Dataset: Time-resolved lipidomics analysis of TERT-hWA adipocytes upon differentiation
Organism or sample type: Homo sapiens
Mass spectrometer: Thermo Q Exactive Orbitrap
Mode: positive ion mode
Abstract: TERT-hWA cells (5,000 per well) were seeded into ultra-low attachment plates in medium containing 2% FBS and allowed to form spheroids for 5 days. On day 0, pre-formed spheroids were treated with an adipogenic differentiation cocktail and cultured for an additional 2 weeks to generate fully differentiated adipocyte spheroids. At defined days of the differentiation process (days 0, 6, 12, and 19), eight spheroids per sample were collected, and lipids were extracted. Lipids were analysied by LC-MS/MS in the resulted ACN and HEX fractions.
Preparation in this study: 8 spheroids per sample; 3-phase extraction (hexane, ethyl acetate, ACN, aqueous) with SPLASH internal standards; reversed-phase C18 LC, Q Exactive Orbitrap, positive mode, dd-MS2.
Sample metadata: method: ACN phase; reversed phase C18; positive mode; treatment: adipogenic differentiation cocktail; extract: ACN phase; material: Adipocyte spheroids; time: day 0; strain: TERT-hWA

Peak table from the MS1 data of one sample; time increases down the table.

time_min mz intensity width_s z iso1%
7.00 538.8002 3.7e4 162 - -
7.05 493.3507 1.3e5 32 1 31
7.05 326.3420 9.9e4 53 - -
7.05 464.4316 9.6e4 16 - -
7.05 620.4318 6.7e4 11 - -
7.05 350.2176 4.7e4 417 - -
7.05 509.3255 4.7e4 29 - -
7.05 390.2491 4.4e4 300 - -
7.05 314.2326 2.7e4 37 - -
7.09 393.2878 4.1e4 88 - -
7.09 292.2122 3.6e4 106 - -
7.09 344.2072 3.2e4 56 - -
7.09 294.1917 3.1e4 72 - -
7.09 340.2119 2.9e4 43 - -
7.14 640.1956 1.2e5 13 1 66
7.14 490.3895 3.8e4 16 - -
7.14 418.8102 3.1e4 93 - -
7.18 580.2287 1.5e5 29 1 51
7.18 371.1014 5.2e4 35 - -
7.18 759.5029 3.9e4 21 - -
7.18 445.3313 3.0e4 19 - -
7.18 368.8719 3.0e4 53 - -
7.18 467.3145 2.8e4 13 - -
7.23 710.4909 1.2e5 11 - -
7.23 420.4052 9.7e4 37 - -
7.23 307.8570 3.0e4 45 - -
7.23 340.3579 2.5e4 21 - -
7.27 448.4002 5.9e4 42 - -
7.27 672.7780 3.2e4 98 - -
7.27 262.2531 3.0e4 34 - -
7.27 325.1997 3.0e4 29 - -
7.27 606.7878 3.0e4 85 - -
7.27 330.2281 2.7e4 45 - -
7.27 283.9732 2.6e4 27 - -
7.31 1159.6860 1.5e5 11 1 73
7.31 1138.7572 9.8e4 11 - -
7.31 1143.7117 7.1e4 11 - -
7.31 374.2539 3.3e4 72 - -
7.36 328.2484 3.9e4 213 - -
7.36 280.2122 3.3e4 109 - -
7.36 631.8088 2.7e4 32 - -
7.40 549.4717 5.9e4 40 - -
7.40 326.2688 3.0e4 37 - -
7.45 534.3954 1.2e5 13 1 55
7.45 510.3563 8.4e4 40 - -
7.45 447.3799 3.9e4 26 - -
7.45 964.7868 3.9e4 85 - -
7.45 777.8128 3.7e4 160 - -
7.45 259.2054 3.0e4 37 - -
7.45 317.1361 2.8e4 69 - -
7.49 859.6067 1.2e5 40 1 63
7.49 494.8299 1.1e5 481 - -
7.49 520.4369 1.0e5 45 1 40
7.49 534.4526 9.7e4 45 - -
7.49 366.3734 5.6e4 11 - -
7.49 684.8039 5.0e4 350 - -
7.49 258.1703 4.6e4 446 - -
7.49 406.2442 3.9e4 267 - -
7.49 283.1905 3.1e4 48 - -
7.49 289.1792 2.9e4 16 - -
7.49 680.4813 2.9e4 32 - -
7.53 572.8471 1.0e5 414 - -
7.53 376.3789 6.1e4 37 - -
7.53 688.7634 2.6e4 18 - -
7.58 571.3787 6.5e4 13 - -
7.58 564.8148 3.3e4 98 - -
7.58 400.2334 3.2e4 40 - -
7.58 339.1418 2.9e4 80 - -
7.58 281.1653 2.8e4 24 - -
7.58 284.2223 2.8e4 50 - -
7.62 330.1913 3.0e4 29 - -
7.67 472.4380 5.9e4 34 - -
7.67 604.7906 3.4e4 152 - -
7.71 283.1156 2.8e4 37 - -
7.76 548.4681 1.5e5 40 - -
7.76 309.2837 3.3e4 112 - -
7.80 648.4629 7.8e4 11 - -
7.80 307.1902 5.6e4 16 - -
7.80 404.2648 3.6e4 103 - -
7.80 259.1523 3.0e4 98 - -
7.80 267.2321 2.7e4 26 - -
7.84 352.2484 3.3e4 24 - -
7.84 779.5425 3.2e4 19 - -
7.84 310.2010 2.4e4 21 - -
7.89 344.2072 3.3e4 21 - -
7.89 330.2282 3.3e4 21 - -
7.89 282.8351 2.7e4 16 - -
7.89 688.7637 2.5e4 32 - -
7.89 427.2461 2.4e4 27 - -
7.93 463.3193 7.4e4 48 1 45
7.93 830.8095 2.8e4 27 - -
7.93 340.2119 2.4e4 19 - -
7.98 499.3192 1.4e5 35 1 35
7.98 778.5390 5.9e4 29 - -
7.98 448.4367 5.0e4 29 - -
7.98 297.1313 3.2e4 40 - -
7.98 453.8612 2.8e4 53 - -
7.98 319.2846 2.6e4 13 - -
7.98 486.7981 2.4e4 19 - -
8.02 902.5765 1.0e5 11 - -
8.02 337.2349 3.8e4 187 - -
8.02 385.1539 3.3e4 29 - -
8.02 820.7794 3.3e4 43 - -
8.02 344.1859 3.2e4 19 - -
8.02 283.1756 3.0e4 51 - -
8.06 269.0746 5.4e4 542 - -
8.06 844.7942 3.5e4 66 - -
8.06 620.7764 3.5e4 64 - -
8.11 804.5530 5.3e4 45 - -
8.11 762.8207 5.2e4 278 - -
8.11 496.8271 3.0e4 94 - -
8.15 537.3565 7.8e4 24 - -
8.15 708.8207 5.8e4 334 - -
8.15 886.7692 3.5e4 122 - -
8.15 330.1702 3.2e4 45 - -
8.20 878.2836 1.5e5 8 1 82
8.20 709.8257 4.3e4 265 - -
8.20 680.4817 2.9e4 11 - -
8.20 271.1534 2.5e4 35 - -
8.24 544.4582 1.5e5 24 1 36
8.24 626.8452 6.9e4 342 - -
8.24 834.7659 3.5e4 82 - -
8.24 309.1677 3.0e4 16 - -
8.24 803.5438 2.9e4 43 - -
8.24 259.2057 2.9e4 21 - -
8.24 358.3318 2.4e4 19 - -
8.29 462.1471 5.7e4 173 - -
8.29 902.7527 2.7e4 27 - -
8.29 279.1801 2.7e4 16 - -
8.33 393.3395 7.0e4 27 - -
8.33 371.1015 4.6e4 19 - -
8.33 483.2916 4.1e4 13 - -
8.33 319.2245 3.7e4 43 - -
8.33 278.1317 2.8e4 21 - -
8.33 480.1585 2.5e4 16 - -
8.33 631.8094 2.5e4 24 - -
8.37 654.2477 1.5e5 16 1 62
8.37 476.9061 3.1e4 45 - -
8.37 265.1426 3.0e4 101 - -
8.37 368.8719 2.4e4 29 - -
8.42 475.3790 5.9e4 35 - -
8.42 497.3612 5.2e4 35 - -
8.42 272.9449 3.0e4 61 - -
8.42 582.8636 2.8e4 29 - -
8.46 852.5598 9.8e4 11 - -
8.46 830.5765 9.8e4 13 - -
8.46 818.7819 5.2e4 361 - -
8.46 257.1366 3.6e4 117 - -
8.46 546.4891 3.2e4 40 - -
8.46 568.4717 3.1e4 32 - -
8.46 262.2532 2.9e4 80 - -
8.51 569.3644 1.2e5 11 - -
8.51 541.4511 3.6e4 130 - -
8.51 330.3006 3.3e4 65 - -
8.51 495.8341 3.1e4 106 - -
8.51 954.7578 2.7e4 35 - -
8.55 724.5076 9.9e4 19 1 54
8.55 754.5397 6.6e4 38 - -
8.55 573.8505 6.0e4 329 - -
8.55 678.5074 4.2e4 19 - -
8.55 482.2881 3.2e4 69 - -
8.60 569.3858 8.2e4 16 - -
8.60 679.4498 5.7e4 19 - -
8.60 696.4757 5.1e4 16 - -
8.64 616.8163 6.1e4 355 - -
8.64 284.1862 4.9e4 513 - -
8.64 319.2846 2.7e4 27 - -
8.69 285.1311 5.5e4 297 - -
8.69 330.2281 2.6e4 29 - -
8.73 874.5580 1.0e5 21 1 45
8.73 777.5392 5.2e4 16 1 65
8.73 404.4103 4.3e4 22 - -
8.73 320.2435 3.4e4 80 - -
8.73 294.1917 3.3e4 29 - -
8.73 414.3130 3.1e4 40 - -
8.73 285.2428 2.9e4 24 - -
8.78 922.5007 1.1e5 13 - -
8.78 787.6200 9.8e4 11 - -
8.78 608.4681 7.5e4 11 - -
8.78 844.4849 7.3e4 11 - -
8.78 990.4891 7.2e4 11 - -
8.78 569.5419 6.8e4 11 - -
8.78 763.5373 5.8e4 11 - -
8.78 785.5847 4.6e4 11 - -
8.78 393.2877 4.2e4 13 - -
8.78 360.2382 4.1e4 436 - -
8.78 560.4235 3.7e4 67 - -
8.78 259.1524 3.4e4 56 - -
8.78 280.2485 3.0e4 13 - -
8.78 374.2541 2.9e4 35 - -
8.78 366.2643 2.8e4 64 - -
8.82 334.2226 6.7e4 1019 - -
8.82 557.4457 4.0e4 141 - -
8.82 293.2105 2.7e4 22 - -
8.87 344.2072 2.9e4 24 - -
8.91 603.4055 1.5e5 13 - -
8.91 252.1810 3.4e4 153 - -
8.91 344.0350 3.2e4 43 - -
8.96 757.5585 1.3e5 67 - -
8.96 648.4634 1.3e5 13 1 46
